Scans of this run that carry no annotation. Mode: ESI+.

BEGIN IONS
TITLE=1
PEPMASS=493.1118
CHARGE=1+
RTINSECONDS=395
102.1272 15
175.1472 3
205.0015 3
221.8494 3
237.8143 3
256.1022 3
309.7063 3
313.0036 3
364.2097 2
366.2321 2
471.4526 3
472.1234 3
479.7591 3
480.3525 4
493.1118 100
END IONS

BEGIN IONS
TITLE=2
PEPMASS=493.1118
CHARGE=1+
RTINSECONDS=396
213.1390 12
219.9943 12
234.8622 14
266.1776 14
267.1312 21
291.1920 13
305.2068 12
330.1656 12
348.0951 16
349.2238 15
352.3344 14
361.3657 24
367.2855 13
375.1938 23
392.2953 29
393.2830 53
394.4050 13
411.3280 16
417.3128 14
430.3129 19
433.2121 74
435.0436 18
435.6752 13
449.2417 14
457.3349 25
474.5739 73
475.5169 100
476.4033 25
END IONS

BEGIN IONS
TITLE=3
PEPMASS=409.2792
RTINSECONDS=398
95.0444 23
126.8414 27
128.9524 40
139.9131 20
158.9803 22
166.0587 22
181.1175 22
192.9220 23
258.8654 18
292.2020 100
305.3679 22
357.4220 22
364.2691 30
END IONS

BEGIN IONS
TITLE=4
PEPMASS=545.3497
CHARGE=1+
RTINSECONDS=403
195.0824 13
291.2015 20
295.3216 16
311.3467 16
333.2115 19
355.2237 19
389.3924 14
390.3323 31
401.0522 22
413.3123 18
425.3571 18
426.2983 13
427.9419 13
430.3226 17
460.4284 18
471.3139 45
483.2390 25
485.1597 65
487.4138 18
488.0567 18
501.1421 33
510.3211 64
513.5098 15
522.9355 21
527.4645 100
528.4089 36
532.7854 23
537.6279 21
END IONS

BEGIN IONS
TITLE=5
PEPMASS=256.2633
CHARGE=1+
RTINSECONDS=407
135.0639 12
139.9368 5
156.8721 15
159.1631 5
166.1717 6
170.1514 5
171.2161 9
173.0965 8
175.1303 14
177.0980 4
184.1337 17
185.1836 6
196.1905 18
197.1030 15
198.1658 11
201.1880 6
210.2075 12
211.2168 6
212.2267 10
214.1434 24
215.2331 17
220.2134 11
221.2726 12
224.1165 7
229.1920 11
238.2489 100
239.1375 97
240.2177 9
END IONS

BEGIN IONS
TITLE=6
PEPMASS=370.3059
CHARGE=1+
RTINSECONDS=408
154.1686 6
171.0852 7
181.1921 5
195.1818 10
239.1607 18
240.2639 6
246.1641 8
265.3066 5
267.1987 16
282.1532 8
285.0849 8
286.2222 12
296.2667 6
310.2937 9
311.2224 25
312.2883 26
313.1158 16
314.2014 6
325.3273 14
326.2525 75
329.1201 10
334.2659 100
335.2314 23
352.3965 55
353.3026 79
354.2729 20
355.2331 12
362.2609 8
END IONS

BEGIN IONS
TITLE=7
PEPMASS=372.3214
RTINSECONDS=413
90.0988 6
128.9523 6
134.0167 5
169.0534 6
175.7967 5
234.2804 6
288.1700 100
327.1658 58
334.2355 17
354.2142 6
355.1611 10
END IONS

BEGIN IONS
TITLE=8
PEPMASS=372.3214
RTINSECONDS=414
187.0713 11
232.0960 5
256.1911 5
259.2313 7
269.2440 8
288.1577 63
289.1940 31
291.3605 5
296.2885 10
309.2580 14
312.3472 12
313.3708 4
314.3210 6
315.2961 7
326.1430 11
327.1963 100
328.1920 29
334.3477 24
336.3072 17
337.3202 9
354.1805 43
355.2532 59
356.1637 22
END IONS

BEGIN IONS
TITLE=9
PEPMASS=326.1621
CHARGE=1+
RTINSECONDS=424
137.1098 4
170.1277 9
174.9860 14
200.0182 4
210.1653 6
215.0425 4
228.1048 7
239.2236 5
243.0609 14
244.1261 4
250.9810 96
252.1267 7
265.7108 11
267.2858 4
268.1004 5
280.1800 10
281.3356 14
283.2502 7
284.3325 5
290.3165 16
291.2213 14
294.2196 13
298.2335 10
308.1663 100
309.3256 67
END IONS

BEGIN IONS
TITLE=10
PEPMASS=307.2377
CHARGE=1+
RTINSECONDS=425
273.2832 8
290.1779 50
291.1925 100
END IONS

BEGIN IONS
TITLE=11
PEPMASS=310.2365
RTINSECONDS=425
128.9530 1
247.2053 1
250.1765 2
257.1907 1
275.2001 14
292.2260 4
293.2109 22
310.2348 100
END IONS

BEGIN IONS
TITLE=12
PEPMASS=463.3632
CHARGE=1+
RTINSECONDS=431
376.3093 100
405.3457 4
445.3268 24
446.3267 13
END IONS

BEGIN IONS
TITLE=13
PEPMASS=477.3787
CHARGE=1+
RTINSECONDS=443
102.0415 100
376.2523 45
377.2535 17
378.2864 24
432.3042 5
459.4805 8
460.2986 11
END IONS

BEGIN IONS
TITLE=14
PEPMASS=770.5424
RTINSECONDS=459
334.3198 25
376.4450 33
377.2282 29
393.3765 27
394.2010 84
422.9908 26
486.4836 20
503.3632 18
531.3633 31
533.0308 26
549.9782 83
553.7167 40
585.5463 24
623.9868 27
635.5762 60
673.4621 47
682.7336 19
683.9958 23
685.4687 57
689.7750 19
710.5256 34
723.2256 41
727.1359 56
733.8530 25
735.5378 29
752.4350 100
753.5274 55
755.2284 28
END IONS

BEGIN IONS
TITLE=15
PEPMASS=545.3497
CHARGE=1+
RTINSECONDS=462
169.0191 13
170.1583 100
207.0963 19
223.0339 12
224.1763 21
312.3331 16
317.2257 21
354.3273 13
376.2447 88
399.4873 23
413.2992 20
415.2421 35
427.2746 15
450.4796 13
454.4470 14
455.7590 14
461.0313 15
471.2172 30
473.2478 60
483.3698 32
484.7236 24
485.4217 59
496.9803 24
502.1220 14
526.2884 16
527.3751 97
528.3923 34
536.8547 51
END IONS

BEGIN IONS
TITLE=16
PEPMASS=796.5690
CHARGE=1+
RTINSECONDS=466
267.2227 19
361.4277 28
364.2431 24
398.3454 100
399.2000 42
465.3099 15
470.3483 21
481.2341 64
512.2780 69
525.3610 16
551.5421 21
590.9982 35
593.2716 43
609.7335 21
611.6573 67
680.3935 30
689.3477 21
693.1068 40
695.6789 27
711.3438 85
714.3718 18
715.7819 17
720.7568 16
723.2985 32
734.2256 18
753.2416 45
776.2715 22
779.4009 54
END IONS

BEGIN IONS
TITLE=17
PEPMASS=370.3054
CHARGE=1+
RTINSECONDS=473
128.9526 10
153.0052 5
162.0411 4
195.0354 17
229.8237 5
333.1580 6
334.2343 100
END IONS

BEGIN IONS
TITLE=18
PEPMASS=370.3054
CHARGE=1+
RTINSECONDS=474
208.1906 6
239.2172 8
281.1697 9
283.2574 4
289.1752 5
294.1235 5
297.3036 4
310.0497 7
311.0961 13
313.2753 6
324.2777 9
325.2246 16
329.0078 13
332.3076 6
334.3242 100
335.1660 8
338.1644 8
343.9851 7
352.3705 22
353.2343 39
355.1333 21
362.1460 6
END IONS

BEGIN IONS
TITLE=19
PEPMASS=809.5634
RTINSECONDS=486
207.9845 21
323.2449 22
362.3050 18
434.0704 49
522.4204 26
531.4836 14
603.6144 39
625.7234 51
634.6732 31
641.0815 20
647.6388 13
651.0204 14
655.7865 34
691.5324 18
708.7101 19
712.5960 28
715.4338 19
722.6595 36
723.4796 45
724.2042 30
748.2582 17
773.4348 13
774.3625 13
784.0013 15
789.9555 21
791.4401 100
792.9396 31
801.2546 15
END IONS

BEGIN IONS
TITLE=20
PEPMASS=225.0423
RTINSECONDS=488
57.0665 4
83.1151 5
99.1192 6
100.1385 31
119.1151 5
123.0481 9
139.1313 4
141.1215 12
152.0447 4
155.0981 7
167.1087 24
169.1004 9
179.1166 32
179.8557 6
183.1315 9
189.1866 25
190.2149 16
197.1444 6
207.2249 100
208.2441 46
209.0497 70
209.8065 6
211.0573 7
END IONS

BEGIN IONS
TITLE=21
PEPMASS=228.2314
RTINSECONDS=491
102.0910 1
199.0865 1
201.1019 2
213.0652 1
214.0744 1
219.1126 1
228.2319 100
END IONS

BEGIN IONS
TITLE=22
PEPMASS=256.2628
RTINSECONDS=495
221.2698 17
238.2618 15
239.2051 100
END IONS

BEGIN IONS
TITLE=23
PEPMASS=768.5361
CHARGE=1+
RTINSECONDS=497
376.3593 87
393.3292 77
435.2421 8
441.1014 9
454.4373 21
465.3513 25
484.3490 11
496.8265 19
529.4531 10
534.4210 14
582.1520 11
627.7567 75
637.4188 8
670.6014 17
683.5552 27
710.8496 5
712.3337 10
724.1176 22
724.9463 7
725.7579 11
733.4550 24
750.6937 31
751.6530 100
END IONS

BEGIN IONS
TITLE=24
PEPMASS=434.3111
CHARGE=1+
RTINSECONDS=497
322.9817 14
376.2704 100
416.4203 9
434.3122 34
END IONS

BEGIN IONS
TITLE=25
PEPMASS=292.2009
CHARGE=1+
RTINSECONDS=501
170.0660 6
180.1028 7
194.1992 4
209.1119 26
210.1010 8
239.2856 5
257.1325 17
274.1959 29
275.1772 100
END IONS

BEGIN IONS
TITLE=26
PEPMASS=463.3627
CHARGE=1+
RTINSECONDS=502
376.3007 100
407.1782 5
445.3833 12
446.3391 9
END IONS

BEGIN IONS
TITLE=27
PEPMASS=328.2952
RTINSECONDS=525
169.0830 8
174.9101 12
183.0300 7
185.9848 9
194.2138 8
199.0671 22
202.1327 8
205.9901 7
209.1396 9
213.0985 7
239.1487 13
240.2033 24
241.2757 8
250.9479 47
251.9946 13
253.0023 100
254.9212 14
256.2834 9
257.2717 7
265.2458 15
268.0705 9
269.2681 16
270.2255 8
283.2384 13
292.2979 8
293.2177 17
310.2635 92
311.2175 96
END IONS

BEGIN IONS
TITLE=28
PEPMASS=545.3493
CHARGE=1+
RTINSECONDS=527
172.1465 19
181.1196 18
212.2195 13
284.1990 13
309.1540 28
316.3494 14
328.1391 22
332.3854 16
342.2560 14
361.2285 17
399.4565 32
427.4211 24
429.2899 23
443.5127 17
451.0459 36
460.4079 22
464.1547 34
469.3130 36
471.2467 20
485.2862 75
487.3464 43
501.1767 100
503.7349 13
509.5067 13
510.5748 16
516.8297 24
527.2522 75
528.0305 44
END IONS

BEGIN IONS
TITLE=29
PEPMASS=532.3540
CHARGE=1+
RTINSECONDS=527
319.1086 5
375.1714 100
431.2336 87
487.2963 32
532.3537 5
END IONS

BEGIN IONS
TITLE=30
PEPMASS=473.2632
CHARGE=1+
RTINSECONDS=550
128.9272 16
140.0417 6
232.2552 9
274.2311 7
277.0911 7
333.2370 11
336.3469 6
337.2452 7
347.2570 16
353.2099 17
355.0710 7
374.4318 11
385.1060 8
388.2032 20
396.3765 10
409.3469 8
413.0986 35
417.2672 24
428.2804 14
429.0890 12
431.1071 8
437.3568 11
438.4874 10
443.4562 29
448.0839 10
455.2294 99
456.3401 100
465.4095 17
END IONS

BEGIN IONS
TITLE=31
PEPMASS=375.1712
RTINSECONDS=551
263.0462 25
319.1086 99
375.1714 100
END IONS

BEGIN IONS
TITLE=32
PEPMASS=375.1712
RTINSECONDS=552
319.1128 100
320.1010 8
END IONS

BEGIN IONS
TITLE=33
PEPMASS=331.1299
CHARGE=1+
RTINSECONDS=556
83.0189 7
101.0558 3
174.9437 37
176.0731 3
181.0429 4
226.9959 6
231.0587 25
252.9885 10
255.0650 3
271.1653 7
275.0237 59
275.9999 4
313.2377 18
314.1490 4
331.1297 100
END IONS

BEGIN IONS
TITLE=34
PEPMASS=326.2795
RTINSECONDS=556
91.9304 26
98.9843 70
105.0333 88
164.9205 100
175.8010 33
183.0944 33
266.9903 71
END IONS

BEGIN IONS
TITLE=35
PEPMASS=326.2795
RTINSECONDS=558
138.1029 8
149.1032 23
166.9440 5
175.0373 7
177.1015 5
179.1344 5
183.1577 9
193.1179 5
205.1011 43
207.2556 6
237.2550 4
251.0379 100
252.2616 5
255.2796 10
263.2171 5
267.2125 17
280.3479 5
281.2761 8
284.2774 9
290.3549 4
291.3109 8
299.2619 10
302.8563 7
308.3356 65
309.2131 77
310.3405 6
END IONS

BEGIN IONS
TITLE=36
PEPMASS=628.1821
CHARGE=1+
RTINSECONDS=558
147.1155 5
163.0146 6
239.0477 7
422.9997 74
499.0286 11
555.0932 100
611.1556 77
END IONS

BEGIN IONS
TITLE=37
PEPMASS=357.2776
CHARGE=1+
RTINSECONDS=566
121.0158 6
135.0127 16
147.1334 11
149.1049 13
161.1217 14
175.0852 13
181.1415 7
189.1536 10
195.1551 16
201.1671 7
203.2100 15
207.2276 8
215.1296 33
221.1391 58
229.1488 21
235.1755 29
243.1583 39
247.2180 52
249.2392 9
257.2733 8
261.1961 38
275.1994 40
285.2209 100
297.2817 7
301.1838 7
321.3095 15
339.2732 99
340.3138 11
END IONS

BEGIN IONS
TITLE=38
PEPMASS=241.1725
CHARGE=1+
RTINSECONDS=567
100.0636 100
109.1048 5
135.0956 4
159.1422 5
171.1119 14
173.2108 9
177.2043 6
181.0121 6
185.1445 13
199.1682 13
205.1595 12
213.2072 7
223.1201 53
224.1605 5
END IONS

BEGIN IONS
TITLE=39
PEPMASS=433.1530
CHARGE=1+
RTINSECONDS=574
215.0515 11
222.9718 10
244.9362 13
279.0523 33
321.0052 39
335.1537 9
377.0918 100
378.0602 7
388.2134 16
END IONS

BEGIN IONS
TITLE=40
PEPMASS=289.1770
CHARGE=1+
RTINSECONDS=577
89.0891 4
97.8991 5
106.0999 27
149.0515 16
167.1390 5
171.1771 9
204.9971 12
211.2375 4
215.2616 12
227.2260 14
228.1498 21
231.0831 4
232.7894 6
243.2841 11
247.2124 4
248.0683 7
255.3025 8
261.2183 10
271.1922 100
272.1632 22
273.1924 10
END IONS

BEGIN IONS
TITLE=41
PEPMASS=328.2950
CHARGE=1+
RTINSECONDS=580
91.0545 6
98.9839 21
105.0331 9
107.1215 5
128.9541 7
129.0685 5
149.0593 11
150.0641 5
171.0441 8
172.0479 15
186.9123 5
197.2266 5
205.0863 28
206.0895 32
208.1300 6
226.8854 25
249.0912 30
250.0941 100
285.6975 6
310.1515 11
END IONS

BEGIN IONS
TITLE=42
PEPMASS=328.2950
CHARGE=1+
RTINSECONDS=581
105.1305 11
149.0953 18
150.1218 26
174.9615 17
183.1916 9
184.1712 7
197.1178 7
205.1429 51
206.0963 63
207.9356 22
209.1844 17
249.1508 25
250.1998 47
250.9993 63
252.0926 17
253.0194 75
256.3138 24
271.3359 7
274.2820 6
276.3268 6
283.2105 47
284.3352 10
292.2757 21
293.3192 11
297.2938 18
300.1580 6
310.2823 82
311.3047 100
END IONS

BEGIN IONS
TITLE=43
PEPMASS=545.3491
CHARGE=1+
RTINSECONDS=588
103.9645 33
121.9958 33
152.1646 38
165.9091 38
186.8653 37
323.1037 79
330.0910 33
333.1029 42
437.8909 33
446.1530 46
511.2752 100
END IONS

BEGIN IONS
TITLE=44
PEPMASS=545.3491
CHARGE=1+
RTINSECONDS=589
255.2805 18
275.1898 14
276.2546 18
285.0206 15
288.2774 13
327.1754 14
338.3505 23
360.3544 18
365.4333 13
373.2836 13
394.3930 14
404.2571 39
446.4422 21
460.2089 22
463.5017 23
469.3814 14
471.3302 29
485.2185 41
485.8638 17
487.3957 22
488.0580 32
489.4226 30
501.3766 19
502.5731 18
510.3111 17
515.5970 18
527.3743 57
528.2333 100
END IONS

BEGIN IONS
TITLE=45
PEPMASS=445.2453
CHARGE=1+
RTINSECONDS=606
316.2790 4
341.0725 12
345.2200 5
360.2671 20
385.2993 5
389.3269 7
399.4504 7
403.0782 5
409.3766 6
413.3444 4
427.3365 17
428.3218 10
429.1080 100
433.8442 7
437.0266 10
END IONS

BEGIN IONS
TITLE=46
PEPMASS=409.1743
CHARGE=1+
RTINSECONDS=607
140.1526 4
297.3358 4
309.1470 5
349.2242 14
357.3417 7
363.4337 4
373.3324 6
374.3190 39
375.2385 4
391.3714 100
392.4142 65
END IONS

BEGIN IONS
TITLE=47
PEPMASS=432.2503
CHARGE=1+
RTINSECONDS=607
98.9837 11
331.1298 100
387.1926 60
END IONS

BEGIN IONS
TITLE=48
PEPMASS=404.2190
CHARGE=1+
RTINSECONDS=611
123.0780 10
128.9817 12
152.1683 11
233.0287 10
236.1475 11
262.8319 15
265.0071 14
302.3246 11
306.8847 22
315.3230 14
318.2647 53
319.9621 72
327.2495 29
341.2511 26
344.4088 22
345.2401 19
346.3755 20
347.1874 12
349.0246 21
351.3588 10
358.1517 13
359.2163 53
361.1729 30
363.1306 13
368.2293 21
376.2802 38
386.3449 100
387.2538 52
END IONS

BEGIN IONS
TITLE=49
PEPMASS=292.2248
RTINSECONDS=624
156.0040 11
166.0198 5
170.0838 9
239.1803 4
257.1864 15
274.1658 24
275.1537 100
END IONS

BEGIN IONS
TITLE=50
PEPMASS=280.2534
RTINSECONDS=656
244.2118 5
245.1774 38
262.1715 19
263.1866 100
END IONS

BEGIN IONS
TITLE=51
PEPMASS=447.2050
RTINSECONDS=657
141.0582 8
289.1503 16
307.2585 5
353.2179 64
354.2645 7
391.2069 100
392.1815 8
429.3434 11
430.3108 4
431.1209 8
END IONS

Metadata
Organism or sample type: Homo sapiens
MS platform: LTQ Orbitrap Velos
Treatment: MERS-CoV delta16 mutant infection
Time: 3 hours
Method: lipidomics, positive mode
Material: Calu-3 2B4 cells
Dataset: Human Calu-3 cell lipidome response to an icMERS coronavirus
